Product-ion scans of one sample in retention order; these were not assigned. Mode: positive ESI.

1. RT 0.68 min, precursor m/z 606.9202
| m/z | rel. int. |
|---|---|
| 136.062 | 999 |
| 164.059 | 112 |
| 464.898 | 69 |
| 560.915 | 132 |
| 578.934 | 42 |

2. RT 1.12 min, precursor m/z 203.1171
| m/z | rel. int. |
|---|---|
| 84.961 | 34 |
| 87.045 | 38 |
| 99.044 | 94 |
| 101.061 | 54 |
| 111.046 | 83 |
| 118.067 | 53 |
| 129.055 | 56 |
| 132.082 | 44 |
| 139.984 | 57 |
| 144.081 | 86 |
| 146.060 | 543 |
| 159.092 | 193 |
| 163.942 | 38 |
| 170.063 | 34 |
| 187.089 | 43 |
| 188.070 | 804 |
| 194.946 | 35 |
| 203.121 | 999 |

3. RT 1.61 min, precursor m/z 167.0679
| m/z | rel. int. |
|---|---|
| 84.960 | 423 |
| 102.971 | 105 |
| 116.966 | 252 |
| 120.981 | 54 |
| 123.092 | 47 |
| 126.091 | 999 |
| 127.075 | 91 |
| 139.982 | 188 |
| 144.961 | 51 |
| 149.071 | 71 |
| 167.068 | 572 |

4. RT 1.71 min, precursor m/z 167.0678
| m/z | rel. int. |
|---|---|
| 84.960 | 732 |
| 102.972 | 171 |
| 116.966 | 398 |
| 120.981 | 97 |
| 122.062 | 65 |
| 123.093 | 141 |
| 124.076 | 93 |
| 126.091 | 999 |
| 127.076 | 81 |
| 139.982 | 289 |
| 143.999 | 40 |
| 144.963 | 86 |
| 146.061 | 112 |
| 149.073 | 171 |
| 150.055 | 91 |
| 167.068 | 651 |

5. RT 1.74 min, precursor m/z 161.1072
| m/z | rel. int. |
|---|---|
| 80.946 | 71 |
| 98.956 | 23 |
| 114.971 | 26 |
| 115.970 | 31 |
| 116.966 | 247 |
| 137.987 | 48 |
| 138.986 | 64 |
| 139.982 | 534 |
| 146.084 | 27 |
| 161.107 | 999 |

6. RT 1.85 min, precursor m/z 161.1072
| m/z | rel. int. |
|---|---|
| 80.946 | 33 |
| 90.948 | 20 |
| 98.956 | 12 |
| 114.971 | 15 |
| 115.970 | 14 |
| 116.966 | 122 |
| 118.050 | 11 |
| 119.061 | 152 |
| 132.958 | 15 |
| 134.974 | 40 |
| 137.987 | 23 |
| 138.986 | 30 |
| 139.982 | 267 |
| 145.039 | 17 |
| 146.084 | 27 |
| 161.107 | 999 |

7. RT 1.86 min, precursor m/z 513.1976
| m/z | rel. int. |
|---|---|
| 151.034 | 208 |
| 173.018 | 63 |
| 257.050 | 159 |
| 257.099 | 133 |
| 259.075 | 43 |
| 279.081 | 999 |
| 280.085 | 131 |

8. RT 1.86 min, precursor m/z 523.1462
| m/z | rel. int. |
|---|---|
| 179.000 | 251 |
| 271.026 | 153 |
| 273.064 | 46 |
| 288.029 | 239 |
| 289.036 | 999 |
| 290.039 | 160 |
| 291.038 | 66 |
| 306.039 | 43 |

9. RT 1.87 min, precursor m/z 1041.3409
| m/z | rel. int. |
|---|---|
| 151.036 | 83 |
| 279.081 | 328 |
| 295.046 | 343 |
| 313.057 | 354 |
| 335.038 | 650 |
| 336.048 | 79 |
| 423.093 | 387 |
| 445.074 | 250 |
| 463.085 | 898 |
| 464.088 | 141 |
| 467.058 | 222 |
| 468.068 | 53 |
| 485.067 | 104 |
| 529.166 | 75 |
| 551.139 | 682 |
| 552.142 | 214 |
| 573.120 | 999 |
| 574.123 | 187 |
| 701.167 | 982 |
| 702.169 | 248 |
| 807.228 | 113 |
| 808.253 | 51 |

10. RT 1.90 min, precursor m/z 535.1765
| m/z | rel. int. |
|---|---|
| 151.034 | 189 |
| 173.018 | 60 |
| 279.053 | 56 |
| 279.081 | 999 |
| 280.085 | 138 |
| 301.127 | 61 |
| 535.179 | 65 |

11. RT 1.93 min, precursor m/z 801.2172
| m/z | rel. int. |
|---|---|
| 151.034 | 169 |
| 173.021 | 58 |
| 179.002 | 62 |
| 279.081 | 999 |
| 280.089 | 81 |
| 289.036 | 146 |
| 566.103 | 117 |
| 567.110 | 542 |
| 568.111 | 140 |

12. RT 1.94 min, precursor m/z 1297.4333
| m/z | rel. int. |
|---|---|
| 279.087 | 231 |
| 295.051 | 190 |
| 313.061 | 190 |
| 335.046 | 517 |
| 423.092 | 381 |
| 445.083 | 301 |
| 463.085 | 634 |
| 464.096 | 97 |
| 467.067 | 270 |
| 485.074 | 74 |
| 551.139 | 742 |
| 552.144 | 65 |
| 573.120 | 999 |
| 574.134 | 106 |
| 583.159 | 61 |
| 701.167 | 889 |
| 702.063 | 78 |
| 702.166 | 358 |
| 735.601 | 63 |
| 807.245 | 237 |
| 958.272 | 75 |
| 1193.798 | 64 |

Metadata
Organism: Homo sapiens
Mass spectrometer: Q Exactive
Study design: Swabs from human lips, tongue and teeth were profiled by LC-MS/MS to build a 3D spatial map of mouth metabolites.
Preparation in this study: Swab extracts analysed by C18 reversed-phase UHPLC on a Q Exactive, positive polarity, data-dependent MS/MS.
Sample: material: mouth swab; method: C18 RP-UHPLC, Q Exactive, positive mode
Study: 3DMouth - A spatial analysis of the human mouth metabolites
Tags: Human, Swab, Mouth, Teeth
